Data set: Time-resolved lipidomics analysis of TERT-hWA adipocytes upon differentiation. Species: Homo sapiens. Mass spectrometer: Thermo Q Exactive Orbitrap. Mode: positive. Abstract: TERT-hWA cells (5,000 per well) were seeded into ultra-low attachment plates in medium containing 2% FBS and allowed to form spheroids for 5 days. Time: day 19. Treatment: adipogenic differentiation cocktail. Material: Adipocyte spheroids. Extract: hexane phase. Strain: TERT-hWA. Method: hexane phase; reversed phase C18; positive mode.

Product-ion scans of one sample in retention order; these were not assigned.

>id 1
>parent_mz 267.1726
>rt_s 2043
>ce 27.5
50.965	56
66.059	450
66.060	79
69.071	52
95.086	102
97.008	180
98.985	999
155.047	62
159.042	247
163.148	59
189.164	103
198.894	51
213.165	64
221.154	84
221.190	71
226.891	53
231.175	104
244.902	51
249.149	53
249.185	226
END

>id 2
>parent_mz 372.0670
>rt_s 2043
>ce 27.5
57.007	266
80.975	241
97.007	589
97.009	269
98.135	261
98.985	999
99.932	301
104.018	284
174.992	408
316.932	321
327.078	638
END

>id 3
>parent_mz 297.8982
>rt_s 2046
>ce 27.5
66.060	285
67.902	374
74.916	375
97.007	999
123.017	338
162.085	308
226.931	367
240.153	337
END

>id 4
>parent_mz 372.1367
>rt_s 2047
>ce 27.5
51.053	146
65.939	999
65.941	847
90.977	154
94.033	152
97.006	545
98.892	160
98.985	307
107.122	150
120.088	162
133.087	139
174.992	368
219.034	168
221.211	166
303.879	169
327.079	269
370.197	190
END

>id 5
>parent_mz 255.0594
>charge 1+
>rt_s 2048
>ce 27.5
81.071	598
83.086	337
97.006	687
97.102	257
97.883	294
98.985	400
109.102	469
121.101	350
195.138	999
209.118	385
237.186	571
255.059	987
END

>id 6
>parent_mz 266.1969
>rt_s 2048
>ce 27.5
50.050	387
54.966	325
59.050	883
87.045	714
97.008	999
101.060	725
101.097	614
159.117	608
161.060	858
211.838	370
END

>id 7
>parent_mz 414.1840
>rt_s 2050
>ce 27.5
66.930	306
80.026	275
90.977	559
97.007	999
115.930	343
126.015	262
164.921	318
176.828	333
263.227	389
315.683	283
320.784	300
327.079	525
END

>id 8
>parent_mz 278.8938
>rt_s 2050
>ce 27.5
57.071	175
80.949	495
87.045	50
90.977	49
95.086	24
97.005	22
97.008	46
101.060	49
149.024	999
164.921	234
167.034	50
191.071	111
209.081	205
END

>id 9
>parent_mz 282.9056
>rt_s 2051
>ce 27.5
51.969	464
57.071	469
57.989	391
67.055	584
69.071	608
80.948	626
81.071	820
83.086	758
83.941	438
89.061	621
89.900	430
95.086	999
97.006	992
97.009	675
123.117	771
133.086	450
164.921	933
217.851	573
END

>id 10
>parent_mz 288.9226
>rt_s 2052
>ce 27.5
90.977	999
97.008	23
220.935	171
END

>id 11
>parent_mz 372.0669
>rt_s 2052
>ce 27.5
52.063	273
54.064	287
94.087	263
97.007	999
97.876	311
98.985	569
255.313	307
257.840	350
298.961	307
327.078	818
338.207	330
END

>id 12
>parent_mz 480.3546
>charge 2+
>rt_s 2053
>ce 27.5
78.103	269
81.274	286
87.249	301
90.977	598
97.008	999
106.434	292
148.135	431
156.244	358
171.960	336
289.059	339
300.916	615
328.753	345
358.832	317
505.227	324
521.499	386
564.388	371
757.562	417
892.514	371
END

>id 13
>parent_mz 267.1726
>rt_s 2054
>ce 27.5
57.071	40
69.071	40
72.984	40
80.948	38
95.086	70
97.006	127
97.009	48
98.985	999
105.063	37
155.047	92
156.878	36
159.042	325
163.148	49
189.165	50
203.158	38
203.179	67
207.176	62
231.174	116
244.903	64
249.185	158
259.788	42
264.862	44
END

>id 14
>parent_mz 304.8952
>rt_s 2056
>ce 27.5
61.015	68
77.063	79
90.977	999
97.006	236
97.009	128
145.021	70
148.035	71
164.921	123
167.107	68
191.792	84
297.843	95
END

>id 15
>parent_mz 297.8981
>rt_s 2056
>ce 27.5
61.035	238
87.045	271
96.124	237
97.007	999
102.880	288
152.024	239
295.912	304
END

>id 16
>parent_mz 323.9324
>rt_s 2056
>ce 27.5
56.024	225
57.908	223
95.907	223
97.008	805
101.060	445
123.158	235
130.113	207
130.961	234
137.876	218
149.024	999
196.937	248
219.810	227
243.253	220
280.931	250
END

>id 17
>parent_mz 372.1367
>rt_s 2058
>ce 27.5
65.939	999
66.977	69
73.014	71
90.977	132
90.996	81
97.008	230
98.984	102
164.921	107
174.993	191
215.212	73
233.092	76
305.896	79
327.078	197
END

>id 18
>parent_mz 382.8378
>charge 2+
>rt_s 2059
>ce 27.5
56.962	54
66.404	328
66.406	141
74.106	59
82.847	53
87.304	52
92.647	50
96.048	51
97.008	140
103.033	51
110.398	69
121.544	56
140.238	51
154.250	55
164.921	999
173.708	56
211.382	62
224.941	50
256.059	53
284.871	234
300.579	63
733.765	79
END

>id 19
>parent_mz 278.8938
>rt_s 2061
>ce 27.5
57.071	189
59.050	31
80.949	496
87.045	57
90.977	73
97.006	26
97.008	39
101.060	47
149.024	999
164.921	208
167.034	53
191.070	145
209.081	138
219.057	33
END

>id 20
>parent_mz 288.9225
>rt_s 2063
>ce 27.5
90.977	999
220.935	177
END

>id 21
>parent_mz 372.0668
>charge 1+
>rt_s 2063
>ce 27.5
90.977	496
97.006	785
97.009	699
98.985	999
136.100	380
173.205	370
174.993	539
178.807	379
184.796	435
327.078	745
END

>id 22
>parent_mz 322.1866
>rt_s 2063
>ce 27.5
68.935	278
97.008	999
114.864	278
137.037	299
187.097	456
END

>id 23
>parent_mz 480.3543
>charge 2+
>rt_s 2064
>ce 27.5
97.007	999
98.573	320
164.921	296
220.935	399
237.356	289
285.663	304
295.452	309
308.191	278
328.502	269
342.964	498
350.099	300
366.637	283
385.909	270
424.620	309
447.782	318
533.312	327
738.549	329
757.538	333
869.892	300
873.516	302
928.618	294
END

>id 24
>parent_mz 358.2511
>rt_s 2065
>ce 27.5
66.042	133
90.977	212
91.055	999
97.007	360
114.843	107
147.107	106
149.024	484
164.921	338
182.785	113
222.879	195
344.873	125
355.980	120
END

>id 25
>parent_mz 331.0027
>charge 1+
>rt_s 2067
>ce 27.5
77.983	67
80.949	278
97.005	153
97.009	147
98.985	999
159.042	302
171.072	73
176.990	106
244.184	75
302.868	112
END

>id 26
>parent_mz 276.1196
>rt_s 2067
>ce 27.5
73.029	190
80.983	54
90.056	76
97.006	118
146.183	57
202.899	56
269.992	68
276.120	999
END

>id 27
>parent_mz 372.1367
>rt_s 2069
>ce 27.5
53.026	91
56.965	88
65.939	999
65.941	187
71.075	85
97.008	380
98.985	89
114.029	89
164.921	125
174.992	141
END

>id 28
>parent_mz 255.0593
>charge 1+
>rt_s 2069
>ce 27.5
57.071	196
57.991	163
81.071	296
83.086	219
95.086	227
97.007	536
109.102	279
139.075	186
149.133	238
195.139	526
234.843	144
243.823	162
248.732	162
255.059	999
END

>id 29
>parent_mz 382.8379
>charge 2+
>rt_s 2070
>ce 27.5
55.212	51
66.246	453
68.912	46
70.461	53
73.694	46
88.653	47
96.507	50
97.006	90
97.009	109
99.012	51
102.572	49
132.649	47
144.591	48
164.921	999
214.351	51
235.581	62
284.871	244
353.024	51
425.422	53
445.935	57
529.973	57
631.317	57
END

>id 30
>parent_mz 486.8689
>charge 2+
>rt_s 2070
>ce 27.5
68.082	151
75.983	167
85.396	149
90.977	999
97.006	288
130.250	158
131.597	158
220.935	892
237.138	155
280.361	159
282.905	317
288.922	688
300.916	230
350.893	828
409.031	165
410.950	283
461.246	178
492.994	185
560.363	175
575.156	185
660.856	173
703.264	183
END
